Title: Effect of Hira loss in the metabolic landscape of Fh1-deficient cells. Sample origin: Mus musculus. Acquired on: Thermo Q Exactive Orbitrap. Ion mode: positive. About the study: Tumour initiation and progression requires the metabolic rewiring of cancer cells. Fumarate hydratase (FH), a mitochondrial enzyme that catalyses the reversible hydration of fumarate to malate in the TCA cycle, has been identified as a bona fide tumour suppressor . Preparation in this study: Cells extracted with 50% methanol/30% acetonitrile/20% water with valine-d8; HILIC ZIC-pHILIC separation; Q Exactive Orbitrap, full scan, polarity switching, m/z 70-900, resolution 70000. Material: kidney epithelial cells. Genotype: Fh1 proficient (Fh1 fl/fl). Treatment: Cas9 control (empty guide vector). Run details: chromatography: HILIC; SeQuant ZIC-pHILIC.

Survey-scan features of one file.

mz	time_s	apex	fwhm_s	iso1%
358.918	1007	5.5e6	15	-
105.042	1007	5.0e6	11	3
738.811	1007	4.5e6	10	-
614.810	1007	4.5e6	11	8
884.793	1007	4.2e6	11	11
778.829	1007	3.5e6	13	15
592.802	1007	3.2e6	11	12
128.959	1007	3.2e6	16	-
442.900	1007	3.2e6	14	-
508.846	1009	7.0e6	13	8
106.972	1009	4.7e6	13	-
129.957	1010	5.5e6	16	-
106.972	1012	4.9e6	15	-
396.848	1014	4.7e6	8	4
418.856	1014	4.1e6	9	-
462.820	1014	3.4e6	8	-
440.838	1014	3.0e6	8	-
290.884	1015	1.7e7	9	3
334.874	1015	1.1e7	8	4
356.855	1015	7.7e6	9	4
396.874	1015	5.1e6	9	6
268.902	1015	4.6e6	9	-
480.856	1015	3.8e6	8	-
542.857	1015	3.7e6	9	9
564.839	1015	3.4e6	8	6
502.838	1015	2.8e6	8	7
250.892	1017	2.8e7	9	2
184.920	1017	2.3e7	12	1
78.956	1017	1.4e7	6	-
312.892	1017	7.0e6	9	5
228.910	1017	2.9e6	9	-
224.912	1017	2.9e6	10	-
144.927	1018	1.1e8	13	1
372.829	1018	3.7e6	8	-
266.865	1019	1.5e7	9	2
200.894	1019	1.1e7	10	1
306.858	1019	7.4e6	8	3
350.848	1019	5.2e6	9	4
328.866	1019	3.3e6	9	-
282.839	1020	4.8e6	9	-
160.901	1021	4.1e7	10	1
94.930	1021	6.7e6	13	-
176.875	1022	7.5e6	9	-
250.051	1033	3.0e7	39	7
95.060	1033	4.1e6	19	-
79.021	1033	3.0e6	13	-
95.060	1044	3.7e6	13	-
95.060	1053	4.2e6	17	-
79.021	1054	3.0e6	20	-
104.071	1060	4.0e6	15	-
79.021	1064	3.1e6	13	-
101.071	1065	5.2e6	50	5
104.071	1072	3.4e6	11	-
95.060	1074	3.2e6	4	-
234.077	1075	2.9e7	164	-
79.021	1080	2.8e6	14	-
104.071	1081	3.7e6	21	-
95.060	1081	3.4e6	7	-
79.021	1099	2.8e6	6	2
95.060	1100	3.7e6	17	-
104.071	1105	3.5e6	9	-
271.143	1106	5.4e6	21	-
79.021	1107	3.1e6	11	-
101.071	1113	3.9e6	26	-
104.071	1113	3.9e6	21	-
79.021	1113	3.2e6	11	2
95.060	1122	3.7e6	20	-
101.071	1135	3.7e6	26	-
104.071	1135	3.7e6	12	-
79.021	1135	3.4e6	22	3
445.164	1136	6.9e6	137	-
95.060	1136	3.5e6	19	-
104.071	1148	3.7e6	12	-
79.021	1151	2.9e6	9	-
95.060	1157	3.3e6	15	-
112.087	1165	1.2e7	151	6
104.070	1165	7.7e6	18	4
101.071	1165	7.2e6	15	-
79.021	1165	5.6e6	31	-
88.076	1165	2.9e6	13	4
104.070	1170	3.2e6	5	-
423.182	1171	4.2e6	85	17
104.070	1176	4.3e6	7	-
104.070	1183	3.0e6	6	-
104.070	1189	4.3e6	7	-
79.021	1219	3.7e6	21	-
79.021	1229	3.4e6	45	-
423.182	1230	3.6e6	31	17
104.070	1239	4.7e6	19	6
95.060	1239	4.3e6	5	-
101.071	1239	3.3e6	17	-
304.248	1241	6.4e6	267	18
95.060	1243	4.4e6	18	-
104.070	1243	4.2e6	5	-
104.071	1249	4.4e6	9	-
276.195	1256	3.8e6	32	21
95.060	1257	4.6e6	9	-
104.071	1265	6.3e6	24	-
101.071	1265	5.6e6	20	-
199.169	1266	4.2e6	286	-
83.060	1274	3.7e6	24	-
104.071	1279	4.2e6	11	-
144.982	1287	5.1e6	38	-
83.060	1287	4.1e6	13	-
104.071	1289	4.9e6	17	-
101.071	1294	6.3e6	30	-
124.087	1296	2.9e6	30	-
104.071	1302	3.7e6	5	-
144.982	1303	7.1e6	124	-
104.071	1319	3.9e6	7	-
83.060	1328	5.5e6	44	-
104.071	1328	3.8e6	9	-
143.081	1328	3.7e6	60	-
95.060	1328	3.7e6	11	-
104.071	1333	4.3e6	8	-
104.071	1342	3.8e6	8	-
143.081	1346	4.7e6	11	-
101.071	1347	1.1e7	46	-
104.071	1347	4.6e6	18	-
95.060	1347	4.2e6	24	-
143.081	1359	4.3e6	14	-
143.081	1367	4.1e6	12	-
104.071	1367	3.8e6	20	-
95.060	1379	3.5e6	5	-
143.081	1389	5.0e6	15	-
95.060	1396	3.8e6	21	-
143.081	1400	4.3e6	7	-
95.060	1404	3.8e6	18	-
104.071	1405	4.1e6	6	-
143.081	1407	4.7e6	11	-
104.071	1419	4.3e6	12	-
83.060	1420	6.3e6	100	-
95.060	1424	4.4e6	9	-
101.071	1433	2.0e7	86	-
104.071	1433	7.2e6	28	-
95.060	1433	5.7e6	14	-
143.081	1433	5.4e6	27	-
144.982	1433	4.5e6	71	-
79.021	1433	3.0e6	20	-
143.081	1444	4.5e6	8	-
95.060	1450	3.5e6	8	-
143.081	1453	4.4e6	6	-
104.071	1455	4.9e6	9	-
95.060	1455	3.8e6	9	-
143.081	1469	5.0e6	7	-
104.071	1469	4.6e6	12	-
104.071	1475	4.9e6	19	-
143.081	1482	5.9e6	27	-
101.071	1491	1.4e7	47	-
104.071	1491	5.8e6	5	-
